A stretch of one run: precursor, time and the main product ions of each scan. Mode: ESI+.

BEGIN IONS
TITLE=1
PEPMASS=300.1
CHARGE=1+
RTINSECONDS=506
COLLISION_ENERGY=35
282.8 100
121.0 70
103.1 10
259.0 7
284.2 3
281.7 3
285.0 2
END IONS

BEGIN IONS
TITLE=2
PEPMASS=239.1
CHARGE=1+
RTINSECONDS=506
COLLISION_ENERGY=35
221.1 100
203.1 24
197.9 4
181.1 2
END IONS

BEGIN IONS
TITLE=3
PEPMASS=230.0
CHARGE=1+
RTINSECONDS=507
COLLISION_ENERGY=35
184.0 100
168.0 44
157.9 19
114.1 16
211.9 14
194.0 7
186.1 7
189.1 5
140.1 4
201.8 4
END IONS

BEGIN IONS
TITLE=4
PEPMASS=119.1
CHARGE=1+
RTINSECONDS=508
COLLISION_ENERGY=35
73.1 100
74.9 3
100.9 2
END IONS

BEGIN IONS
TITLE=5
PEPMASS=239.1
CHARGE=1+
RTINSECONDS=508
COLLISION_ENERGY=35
221.1 100
203.2 26
198.0 4
181.1 2
END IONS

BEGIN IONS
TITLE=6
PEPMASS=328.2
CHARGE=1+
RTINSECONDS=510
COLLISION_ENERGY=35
287.0 100
288.0 14
309.1 12
285.9 11
251.0 10
310.1 10
283.0 9
311.1 8
285.3 7
121.0 6
252.9 6
282.0 5
265.0 3
284.0 3
306.0 3
213.0 2
307.1 2
280.9 2
END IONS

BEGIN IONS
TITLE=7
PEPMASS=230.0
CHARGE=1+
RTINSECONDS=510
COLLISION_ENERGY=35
184.0 100
168.0 48
157.9 23
114.0 20
211.9 17
186.0 10
194.0 8
140.1 7
189.1 6
201.9 3
END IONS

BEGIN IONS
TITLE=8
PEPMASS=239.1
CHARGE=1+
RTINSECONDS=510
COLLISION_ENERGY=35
221.1 100
203.1 24
181.1 3
198.0 3
END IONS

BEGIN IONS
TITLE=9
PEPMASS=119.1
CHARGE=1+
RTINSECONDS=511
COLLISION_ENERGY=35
73.0 100
74.9 5
100.9 4
END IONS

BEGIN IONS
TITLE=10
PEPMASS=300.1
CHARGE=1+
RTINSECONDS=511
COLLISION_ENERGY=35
282.9 100
121.1 96
282.1 21
103.1 17
258.9 10
284.0 6
285.0 6
276.9 3
255.2 2
269.9 2
END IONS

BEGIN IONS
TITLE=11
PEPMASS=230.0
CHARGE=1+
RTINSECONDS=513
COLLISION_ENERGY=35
184.1 100
168.0 48
114.0 21
158.0 20
211.9 15
194.0 12
185.9 8
140.1 5
189.0 4
201.8 3
142.2 2
END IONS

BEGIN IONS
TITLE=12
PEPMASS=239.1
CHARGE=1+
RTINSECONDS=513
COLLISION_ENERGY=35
221.0 100
203.1 26
198.0 3
223.3 3
181.1 2
END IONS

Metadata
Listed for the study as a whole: Physcomitrium patens, blank sample
Instrument: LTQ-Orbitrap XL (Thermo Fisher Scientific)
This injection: treatment: 15N treatment; tissue: gametophore; strain: Gransden
Data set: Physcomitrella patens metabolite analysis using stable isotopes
